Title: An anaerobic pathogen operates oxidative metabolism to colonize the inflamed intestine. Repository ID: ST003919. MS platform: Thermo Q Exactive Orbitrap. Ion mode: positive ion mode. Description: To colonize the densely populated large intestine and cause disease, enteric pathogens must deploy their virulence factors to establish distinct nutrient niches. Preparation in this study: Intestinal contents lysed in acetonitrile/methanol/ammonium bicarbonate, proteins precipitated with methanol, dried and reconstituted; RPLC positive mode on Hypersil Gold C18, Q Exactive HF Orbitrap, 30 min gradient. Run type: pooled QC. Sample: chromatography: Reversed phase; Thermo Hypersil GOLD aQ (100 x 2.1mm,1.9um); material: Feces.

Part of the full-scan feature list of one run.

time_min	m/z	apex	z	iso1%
1.40	233.1136	1.0e6	-	-
1.40	416.1775	1.0e6	-	-
1.40	402.1614	9.6e5	-	-
1.40	212.0919	9.6e5	-	-
1.40	231.1398	9.5e5	-	-
1.40	409.1823	9.5e5	-	-
1.40	341.1726	9.3e5	-	-
1.40	319.1406	9.0e5	-	-
1.40	199.1079	8.5e5	-	-
1.40	360.1400	8.4e5	-	-
1.40	319.1610	8.4e5	-	-
1.40	252.1448	8.3e5	-	-
1.40	260.1242	8.1e5	-	-
1.40	439.1568	8.0e5	-	-
1.40	196.7955	8.0e5	3	54
1.40	361.1394	7.9e5	-	-
1.40	391.1829	7.9e5	-	-
1.40	435.1725	7.8e5	-	-
1.40	317.1610	7.8e5	-	-
1.40	228.0980	7.7e5	-	-
1.40	298.1762	7.7e5	-	-
1.40	206.6133	7.4e5	-	-
1.40	312.1554	7.4e5	-	-
1.40	302.0984	7.1e5	-	-
1.40	405.1619	7.1e5	-	-
1.40	278.1169	6.9e5	-	-
1.40	418.2659	6.8e5	-	-
1.40	184.1082	6.8e5	-	-
1.40	332.1451	6.7e5	-	-
1.40	576.3099	6.6e5	-	-
1.40	202.6289	6.6e5	-	-
1.40	419.1773	6.5e5	-	-
1.40	144.0657	6.5e5	-	-
1.40	276.1814	6.5e5	-	-
1.40	223.6342	6.5e5	-	-
1.41	259.1290	5.2e6	1	15
1.41	181.1261	5.1e6	2	28
1.41	104.0530	5.0e6	-	-
1.41	331.2340	3.8e6	1	19
1.41	345.1404	2.9e6	1	15
1.41	362.0860	2.9e6	-	-
1.41	288.6589	2.7e6	-	-
1.41	168.1133	2.7e6	-	-
1.41	274.0924	2.3e6	-	-
1.41	260.1970	2.2e6	-	-
1.41	208.0640	2.1e6	-	-
1.41	112.0392	1.7e6	-	-
1.41	256.0929	1.7e6	-	-
1.41	258.1449	1.7e6	-	-
1.41	186.1183	1.6e6	-	-
1.41	147.1129	1.5e6	-	-
1.41	102.0551	1.3e6	-	-
1.41	252.1706	1.3e6	-	-
1.41	238.1475	1.2e6	-	-
1.41	168.0657	1.2e6	-	-
1.41	116.0706	1.2e6	-	-
1.41	227.1027	1.2e6	-	-
1.41	126.0914	1.2e6	-	-
1.41	172.1199	1.1e6	-	-
1.41	174.1128	1.1e6	-	-
1.41	112.0505	1.1e6	-	-
1.41	202.5969	1.0e6	-	-
1.41	274.1396	1.0e6	-	-
1.41	461.2718	9.9e5	-	-
1.41	210.0621	9.6e5	-	-
1.41	209.6367	9.6e5	-	-
1.41	146.1288	9.5e5	-	-
1.41	254.1135	9.5e5	-	-
1.41	260.1606	8.5e5	-	-
1.41	272.1242	8.3e5	-	-
1.41	227.1392	8.2e5	-	-
1.41	140.0820	8.0e5	-	-
1.41	316.1500	7.9e5	-	-
1.41	310.1397	7.7e5	-	-
1.41	308.6795	7.5e5	-	-
1.41	373.1715	7.5e5	-	-
1.41	122.0237	7.3e5	-	-
1.41	245.6291	7.3e5	-	-
1.41	298.1145	7.2e5	-	-
1.41	430.1573	7.1e5	-	-
1.41	266.0959	6.8e5	-	-
1.41	251.6530	6.8e5	-	-
1.41	294.6772	6.6e5	-	-
1.41	192.5978	6.6e5	-	-
1.41	198.0762	6.5e5	-	-
1.41	275.1603	6.5e5	-	-
1.41	459.1923	6.4e5	-	-
1.41	217.1185	2.9e6	-	-
1.41	180.1238	1.8e6	-	-
1.41	144.1021	1.6e6	-	-
1.41	240.0979	1.3e6	-	-
1.41	202.6233	1.2e6	-	-
1.41	288.1191	1.0e6	-	-
1.41	238.0934	1.0e6	-	-
1.41	248.1494	1.0e6	-	-
1.41	176.0555	9.6e5	-	-
1.41	283.1400	9.2e5	-	-
1.41	222.6446	8.7e5	-	-
1.41	291.0824	8.5e5	-	-
1.41	287.6810	7.7e5	-	-
1.41	384.1878	7.3e5	-	-
1.41	219.1227	7.2e5	-	-
1.41	244.6212	6.8e5	-	-
1.41	257.1132	6.8e5	-	-
1.41	235.1190	2.8e6	-	-
1.41	384.1514	2.5e6	-	-
1.41	283.1289	2.0e6	-	-
1.41	316.6841	9.5e5	-	-
1.41	493.2420	8.7e5	-	-
1.42	458.1879	3.3e6	-	-
1.42	246.1531	3.2e6	-	-
1.42	361.2445	2.4e6	1	19
1.42	170.0813	2.2e6	-	-
1.42	318.1659	6.8e5	-	-
1.42	130.0500	4.8e6	-	-
1.42	515.2102	1.5e6	1	32
1.42	208.6346	1.4e6	-	-
1.42	226.1287	1.4e6	-	-
1.43	184.0607	3.7e6	1	9
1.43	158.0926	3.0e6	-	-
1.43	345.2245	1.2e6	-	-
1.43	300.1192	8.9e5	-	-
1.43	232.1408	8.4e5	-	-
1.43	154.0500	7.5e5	-	-
1.43	173.1161	2.6e6	2	17
1.43	215.1028	1.8e6	-	-
1.43	264.0980	8.2e5	-	-
1.43	246.1451	2.4e6	1	12
1.43	238.1552	2.1e6	1	11
1.43	136.0618	1.6e6	-	-
1.43	162.0951	1.0e6	-	-
1.43	86.0354	9.6e5	-	-
1.43	226.1076	6.9e5	-	-
1.44	346.0912	5.2e6	1	11
1.44	200.1031	2.1e6	1	9
1.44	541.2733	1.4e6	1	26
1.44	174.0763	8.4e5	-	-
1.44	188.1283	6.6e5	-	-
1.44	186.1239	1.7e6	1	9
1.44	365.1819	1.6e6	1	24
1.44	309.1668	1.2e6	-	-
1.44	560.2315	7.0e5	1	22
1.45	183.0948	1.1e6	-	-
1.45	267.1451	9.0e5	-	-
1.45	245.1601	1.4e6	1	11
1.45	156.0769	1.2e6	-	-
1.45	131.0639	9.0e5	-	-
1.45	375.2352	8.3e5	-	-
1.45	216.0981	6.6e5	-	-
1.46	188.1157	2.6e6	-	-
1.46	291.1550	2.4e6	1	14
1.46	346.1244	1.7e6	1	19
1.46	189.1146	1.3e6	2	22
1.46	204.0868	1.3e6	-	-
1.46	195.1292	1.3e6	2	20
1.46	184.1082	8.0e5	-	-
1.46	222.0797	6.7e5	-	-
1.46	219.1341	3.6e6	1	10
1.46	317.2184	3.1e6	1	14
1.46	159.1130	2.9e6	2	13
1.46	236.1129	2.6e6	1	11
1.46	148.0968	1.5e6	1	9
1.46	162.0762	1.5e6	-	-
1.46	341.1455	1.3e6	-	-
1.46	231.1453	1.1e6	-	-
1.46	201.6268	1.1e6	-	-
1.46	259.1402	8.2e5	-	-
1.46	334.1133	7.9e5	-	-
1.47	402.2463	9.9e5	1	17
1.47	243.6373	9.1e5	2	25
1.47	160.1081	7.3e5	-	-
1.47	180.1239	3.4e6	2	17
1.47	180.1364	3.4e6	2	20
1.47	362.0859	2.1e6	1	11
1.47	203.1392	1.0e6	-	-
1.48	110.0600	3.5e6	1	7
1.48	359.2400	2.8e6	1	15
1.48	269.1496	2.5e6	1	18
1.48	417.1867	8.8e5	-	-
1.48	362.1556	7.4e5	-	-
1.48	294.1813	3.8e6	1	15
1.48	147.5943	2.9e6	-	-
1.48	289.1506	2.3e6	1	19
1.48	292.1291	1.2e6	1	14
1.48	359.2651	1.1e6	1	22
1.48	120.0808	8.4e5	-	-
1.48	305.1343	7.9e5	-	-
1.48	123.0440	4.1e6	1	9
1.48	172.0605	1.8e6	-	-
1.48	374.1194	1.7e6	1	19
1.48	195.1236	1.6e6	2	24
1.48	212.0530	1.2e6	-	-
1.48	148.0605	9.4e5	-	-
1.49	119.0492	2.1e6	1	12
1.49	389.2391	1.7e6	1	14
1.49	363.1547	1.5e6	1	18
1.49	91.0546	1.5e6	-	-
1.49	186.1183	1.2e6	2	20
1.49	212.1031	1.1e6	1	17
1.49	288.1918	9.2e5	-	-
1.49	95.0494	9.1e5	-	-
1.49	147.0441	2.1e6	1	12
1.49	272.1241	8.3e5	-	-
1.50	123.0440	4.4e6	1	8
1.50	223.1422	1.2e6	2	16
1.50	269.1608	2.6e6	1	14
1.50	401.1667	1.7e6	-	-
1.50	445.2768	1.1e6	1	24
1.50	460.2764	1.0e6	1	28
1.50	566.2077	8.9e5	1	29
1.50	136.0619	3.0e6	1	6
1.50	230.6420	1.4e6	-	-
1.50	279.1010	7.0e5	-	-
1.51	260.1605	3.1e6	1	13
1.51	100.0759	6.5e5	-	-
1.52	374.2034	1.0e6	1	22
1.52	567.1905	8.3e5	1	29
1.52	240.0867	7.4e5	-	-
1.52	375.1912	2.6e6	1	18
1.52	188.1157	2.3e6	-	-
1.52	417.2457	2.0e6	1	16
1.52	209.1265	2.0e6	2	19
1.52	282.0833	1.4e6	-	-
1.52	200.1212	1.3e6	2	19
1.52	242.1136	1.1e6	1	15
1.52	270.1812	8.3e5	-	-
1.52	173.1160	1.5e6	2	14
1.52	379.1281	7.9e5	-	-
1.53	200.1031	3.3e6	1	9
1.53	375.2236	2.4e6	1	20
1.53	402.1602	1.7e6	1	17
1.53	168.0149	8.4e5	-	-
1.53	259.0926	2.7e6	1	9
1.53	552.1799	2.0e6	1	23
1.53	345.2244	1.4e6	1	14
1.53	450.1618	1.4e6	1	23
1.53	306.1481	1.3e6	-	-
1.54	520.1898	9.1e5	1	18
1.54	297.1446	3.0e6	1	18
1.54	230.1136	1.1e6	-	-
1.55	288.1190	4.4e6	1	11
1.55	541.1570	3.8e6	1	23
1.55	219.1341	3.3e6	1	11
1.55	311.1238	1.2e6	1	20
1.55	367.1610	7.3e5	-	-
1.55	174.1239	3.7e6	1	9
1.55	291.0700	1.3e6	1	10
1.55	138.0430	1.0e6	-	-
1.55	559.1508	1.0e6	1	22
1.56	247.1290	2.8e6	1	11
1.56	524.1740	1.9e6	1	25
1.56	501.2305	9.6e5	1	24
1.56	259.1289	2.0e6	1	14
1.56	334.1608	6.6e5	1	17
1.57	180.1364	4.5e6	2	20
1.57	230.1026	1.5e6	1	10
1.57	221.0957	1.4e6	-	-
1.57	377.1667	1.3e6	1	16
1.57	102.1279	1.2e6	-	-
1.57	198.0764	7.4e5	-	-
1.57	225.1236	6.8e5	2	25
1.57	359.2652	1.5e6	1	22
1.57	113.0345	7.0e5	-	-
1.58	283.1401	1.1e6	1	13
1.58	449.2396	7.4e5	1	26
1.58	304.1504	3.3e6	1	13
1.58	85.0846	1.7e6	-	-
1.58	440.2254	9.9e5	1	21
1.60	215.1393	2.5e6	1	11
1.61	159.1494	2.0e6	1	9
1.61	273.1194	1.3e6	-	-
1.61	260.1607	4.0e6	1	12
1.61	237.1453	1.0e6	2	24
1.61	620.2035	9.1e5	1	26
1.61	194.1396	9.1e5	2	21
1.61	233.1084	2.5e6	-	-
1.61	300.1191	2.4e6	1	14
1.61	140.0820	6.9e5	-	-
1.62	465.2094	2.8e6	1	18
1.62	322.1874	1.9e6	1	14
1.62	161.5975	1.8e6	2	14
1.62	151.0616	1.4e6	-	-
1.62	333.1768	1.2e6	1	19
1.62	180.1239	7.9e5	2	21
1.62	222.0797	7.8e5	-	-
1.62	224.1111	7.5e5	-	-
1.62	202.1188	7.0e5	2	19
1.62	306.1660	6.9e5	-	-
1.62	342.1659	6.8e5	-	-
1.62	221.0922	3.0e6	1	12
1.62	374.1194	1.2e6	1	13
1.62	288.1455	7.0e5	-	-
1.62	361.1717	6.9e5	1	18
1.62	234.0975	6.4e5	-	-
1.63	269.1609	3.2e6	1	15
1.63	294.1184	1.4e6	1	11
1.63	359.1561	1.1e6	1	19
1.63	414.1985	1.1e6	1	27
1.63	206.1025	9.8e5	1	10
1.63	362.1558	9.7e5	1	19
1.63	503.2100	8.6e5	1	26
1.63	307.0794	7.5e5	-	-
1.63	376.1715	6.6e5	-	-
1.64	142.0977	1.7e6	-	-
1.64	213.9799	9.6e5	-	-
1.64	208.0719	9.0e5	-	-
1.64	223.6525	7.6e5	2	23
1.64	170.0449	7.2e5	-	-
1.64	337.1063	6.6e5	-	-
1.65	188.1157	1.8e6	2	22
1.65	188.0555	1.6e6	-	-
1.65	239.1028	1.1e6	1	14
1.65	119.0339	9.2e5	-	-
1.65	375.2239	1.7e6	1	17
1.65	174.1239	1.2e6	-	-
1.65	206.0848	1.0e6	1	20
1.66	247.1290	4.4e6	1	11
1.66	178.0898	4.2e6	1	7
1.66	290.1711	2.3e6	1	14
1.66	238.6395	1.5e6	2	28
1.66	503.2823	1.2e6	-	-
1.66	476.2715	8.1e5	1	24
1.66	636.2474	6.5e5	1	22
1.66	232.1294	2.8e6	1	12
1.66	260.1970	1.9e6	1	13
1.66	252.1449	1.7e6	2	24
1.66	253.1184	1.6e6	1	15
1.66	196.0970	1.1e6	1	13
1.67	246.1450	3.6e6	1	11
1.67	132.0657	2.5e6	1	5
1.67	266.1864	1.8e6	1	14
1.67	90.0553	9.9e5	-	-
1.67	232.0453	1.6e6	1	10
1.68	198.0875	9.1e5	-	-
1.69	294.2177	2.7e6	1	15
1.69	180.1364	2.3e6	-	-
1.69	386.6589	1.2e6	2	38
1.69	147.6126	1.1e6	-	-
1.69	205.1079	8.3e5	2	19
1.69	230.6422	7.8e5	2	28
1.69	554.2208	7.0e5	1	28
1.69	290.1346	6.6e5	-	-
1.70	183.1130	7.9e5	2	20
1.70	331.1851	8.5e5	2	41
1.71	87.1002	2.4e6	-	-
1.71	253.0932	1.1e6	-	-
1.71	257.1131	7.6e5	-	-
1.71	212.1031	1.3e6	1	11
1.72	374.2397	1.6e6	1	19
1.72	187.6237	1.2e6	2	16
1.72	328.1601	1.2e6	-	-
1.72	276.1555	1.1e6	1	10
1.72	334.1607	8.9e5	1	20
1.72	302.1346	8.6e5	1	23
1.72	371.2288	1.9e6	-	-
1.72	194.1395	1.5e6	-	-
1.72	344.6904	1.2e6	2	30
1.72	442.2283	1.0e6	1	24
1.72	387.2712	1.0e6	1	19
1.72	133.0993	9.2e5	-	-
1.72	332.1451	7.7e5	-	-
1.73	405.1617	1.6e6	1	23
1.73	281.6346	1.3e6	2	32
1.73	322.1859	1.1e6	-	-
1.74	254.1612	1.9e6	1	9
1.74	212.1157	1.4e6	2	21
1.74	317.1818	9.7e5	1	13
1.74	313.1503	8.7e5	-	-
1.74	198.0762	7.9e5	-	-
1.74	423.2234	6.8e5	1	18
1.74	620.2035	8.8e5	1	26
1.74	403.2301	7.4e5	-	-
1.74	202.1187	7.4e5	-	-
1.75	180.1364	3.7e6	2	21
1.75	288.2031	1.3e6	1	15
1.75	625.1589	7.6e5	1	27
1.75	237.0906	7.4e5	-	-
1.75	462.1831	2.8e6	1	21
1.75	359.2651	1.9e6	1	19
1.75	200.1031	1.2e6	-	-
1.76	229.1185	2.4e6	1	11
1.76	415.1823	1.0e6	1	18
1.76	225.1235	6.4e5	-	-
1.77	184.0606	3.1e6	1	10
1.77	127.0502	2.2e6	1	6
1.77	299.0819	9.2e5	2	21
1.77	264.1014	1.1e6	1	9
1.77	140.0344	9.1e5	-	-
1.78	261.1446	4.2e6	1	13
1.78	233.1135	1.4e6	1	12
1.78	253.0820	1.4e6	1	16
1.78	190.1075	1.2e6	-	-
1.78	86.0605	9.2e5	-	-
1.78	276.1443	9.0e5	1	16
1.78	247.1290	3.8e6	1	11
1.78	160.0970	3.1e6	1	8
1.78	284.1242	9.8e5	1	11
1.79	180.0881	1.3e6	1	9
1.79	303.1663	1.1e6	1	14
1.79	446.2608	8.1e5	1	22
